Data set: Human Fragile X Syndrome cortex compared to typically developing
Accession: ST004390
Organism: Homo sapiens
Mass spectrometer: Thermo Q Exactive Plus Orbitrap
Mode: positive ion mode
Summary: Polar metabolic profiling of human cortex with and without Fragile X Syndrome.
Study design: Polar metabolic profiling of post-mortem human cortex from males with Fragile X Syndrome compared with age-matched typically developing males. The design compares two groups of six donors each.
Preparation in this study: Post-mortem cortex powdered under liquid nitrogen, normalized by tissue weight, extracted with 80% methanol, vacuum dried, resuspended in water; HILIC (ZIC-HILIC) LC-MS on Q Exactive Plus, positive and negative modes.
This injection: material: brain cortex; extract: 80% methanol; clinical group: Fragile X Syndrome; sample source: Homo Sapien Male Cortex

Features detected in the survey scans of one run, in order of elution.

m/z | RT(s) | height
172.112 | 247 | 3.2e5
74.072 | 247 | 3.0e5
558.561 | 247 | 2.7e5
216.158 | 247 | 2.5e5
73.077 | 247 | 2.5e5
128.071 | 247 | 2.3e5
156.042 | 247 | 2.2e5
87.100 | 247 | 1.5e5
101.108 | 247 | 9.8e4
124.076 | 247 | 9.7e4
167.082 | 247 | 8.8e4
286.139 | 247 | 8.1e4
180.102 | 247 | 7.0e4
197.128 | 247 | 6.8e4
313.085 | 247 | 6.6e4
199.169 | 247 | 6.5e4
118.091 | 247 | 6.1e4
118.082 | 247 | 5.9e4
278.248 | 247 | 4.9e4
208.097 | 247 | 4.9e4
298.274 | 247 | 4.3e4
203.102 | 247 | 4.3e4
236.091 | 250 | 1.8e5
479.191 | 250 | 7.5e4
262.165 | 250 | 4.3e4
187.096 | 250 | 3.5e4
241.116 | 251 | 4.5e5
276.180 | 251 | 1.2e5
187.108 | 251 | 9.7e4
193.095 | 251 | 7.1e4
416.212 | 251 | 5.4e4
372.077 | 251 | 5.0e4
120.089 | 251 | 4.9e4
226.180 | 251 | 4.1e4
280.129 | 253 | 2.5e5
251.106 | 253 | 1.7e5
302.111 | 253 | 1.3e5
289.033 | 253 | 1.1e5
276.134 | 253 | 9.1e4
188.092 | 253 | 8.7e4
214.144 | 253 | 7.9e4
147.076 | 253 | 7.4e4
433.247 | 253 | 6.9e4
76.040 | 253 | 6.9e4
286.237 | 253 | 6.4e4
263.097 | 253 | 4.9e4
162.076 | 253 | 4.7e4
176.038 | 254 | 3.4e5
273.059 | 254 | 2.1e5
169.097 | 254 | 1.4e5
301.139 | 254 | 8.2e4
369.149 | 254 | 7.5e4
240.086 | 254 | 6.7e4
245.059 | 254 | 5.8e4
345.144 | 254 | 5.5e4
323.095 | 254 | 5.5e4
439.193 | 254 | 5.1e4
209.107 | 254 | 4.9e4
92.058 | 254 | 4.1e4
318.085 | 254 | 3.8e4
212.103 | 256 | 5.6e5
172.112 | 256 | 3.4e5
168.069 | 256 | 2.6e5
220.107 | 256 | 2.6e5
160.043 | 256 | 2.5e5
81.045 | 256 | 1.5e5
212.085 | 256 | 1.1e5
178.114 | 256 | 9.3e4
129.048 | 256 | 7.5e4
258.110 | 256 | 6.5e4
210.112 | 256 | 4.9e4
198.185 | 256 | 4.2e4
141.102 | 256 | 4.1e4
178.053 | 257 | 5.4e5
137.107 | 257 | 2.0e5
201.123 | 257 | 1.8e5
242.150 | 257 | 1.8e5
324.091 | 257 | 1.6e5
120.066 | 257 | 9.3e4
296.135 | 257 | 8.9e4
88.040 | 257 | 8.6e4
178.130 | 257 | 7.1e4
165.139 | 257 | 6.5e4
191.039 | 257 | 6.4e4
220.101 | 257 | 5.8e4
95.024 | 257 | 5.8e4
420.331 | 257 | 5.2e4
139.087 | 257 | 4.9e4
185.128 | 257 | 4.2e4
138.043 | 257 | 4.1e4
220.137 | 259 | 3.8e5
203.111 | 259 | 1.9e5
284.160 | 259 | 7.8e4
163.075 | 259 | 7.2e4
144.927 | 259 | 6.9e4
220.084 | 259 | 6.8e4
934.007 | 259 | 6.4e4
358.154 | 259 | 6.3e4
102.038 | 259 | 5.4e4
166.123 | 259 | 5.3e4
121.029 | 259 | 4.6e4
192.046 | 259 | 3.8e4
247.111 | 260 | 3.6e5
282.142 | 260 | 3.2e5
246.114 | 260 | 2.7e5
174.022 | 260 | 2.4e5
229.064 | 260 | 1.3e5
119.049 | 260 | 1.1e5
146.165 | 260 | 1.0e5
76.022 | 260 | 7.3e4
298.137 | 260 | 5.7e4
360.212 | 260 | 5.2e4
339.264 | 260 | 4.1e4
287.117 | 262 | 5.6e5
312.191 | 262 | 1.7e5
86.006 | 262 | 1.0e5
215.103 | 262 | 9.6e4
99.056 | 262 | 8.3e4
262.118 | 262 | 7.5e4
305.124 | 262 | 7.5e4
217.118 | 262 | 6.5e4
123.081 | 262 | 5.8e4
89.021 | 262 | 5.5e4
251.070 | 262 | 5.4e4
233.113 | 262 | 5.4e4
135.026 | 262 | 4.9e4
188.107 | 262 | 4.9e4
212.164 | 262 | 4.4e4
148.043 | 263 | 4.6e5
243.185 | 263 | 2.0e5
243.134 | 263 | 1.6e5
221.116 | 263 | 1.3e5
235.012 | 263 | 1.0e5
130.123 | 263 | 6.1e4
324.217 | 263 | 6.0e4
179.120 | 263 | 5.8e4
126.055 | 263 | 5.8e4
213.106 | 263 | 5.4e4
171.117 | 263 | 4.7e4
343.295 | 263 | 4.6e4
145.133 | 263 | 3.9e4
223.107 | 264 | 3.5e5
213.030 | 264 | 1.7e5
364.136 | 264 | 1.1e5
272.160 | 264 | 1.1e5
302.150 | 264 | 8.9e4
154.050 | 264 | 8.0e4
272.095 | 264 | 7.7e4
114.038 | 264 | 7.4e4
171.109 | 264 | 5.5e4
90.055 | 266 | 4.8e5
370.172 | 266 | 1.2e5
119.035 | 266 | 1.1e5
227.102 | 266 | 9.2e4
342.156 | 266 | 8.8e4
196.133 | 266 | 8.1e4
156.149 | 266 | 7.6e4
207.080 | 266 | 6.1e4
245.090 | 266 | 6.1e4
228.104 | 266 | 5.5e4
311.179 | 266 | 4.8e4
119.086 | 267 | 5.1e5
258.074 | 267 | 2.6e5
220.104 | 267 | 8.6e4
185.100 | 267 | 8.5e4
100.022 | 267 | 8.4e4
220.151 | 267 | 7.3e4
182.081 | 267 | 6.8e4
146.980 | 269 | 3.8e5
137.059 | 269 | 3.2e5
136.056 | 269 | 9.8e4
116.034 | 269 | 6.7e4
142.061 | 269 | 6.2e4
135.026 | 269 | 5.9e4
293.074 | 269 | 5.7e4
229.118 | 269 | 4.5e4
114.053 | 270 | 3.6e5
220.109 | 270 | 2.0e5
174.112 | 270 | 8.6e4
172.060 | 270 | 8.1e4
211.200 | 270 | 7.8e4
326.182 | 270 | 7.7e4
192.102 | 270 | 4.7e4
220.083 | 270 | 4.6e4
218.139 | 272 | 4.2e5
134.118 | 272 | 7.9e4
101.116 | 272 | 7.2e4
271.086 | 272 | 5.9e4
297.242 | 272 | 5.4e4
113.060 | 273 | 8.0e4
284.100 | 273 | 6.9e4
115.087 | 275 | 2.4e5
114.105 | 275 | 2.3e5
147.065 | 275 | 1.4e5
333.176 | 276 | 2.5e5
157.170 | 276 | 2.1e5
210.134 | 276 | 1.6e5
72.045 | 276 | 9.9e4
210.079 | 276 | 9.2e4
158.165 | 276 | 7.4e4
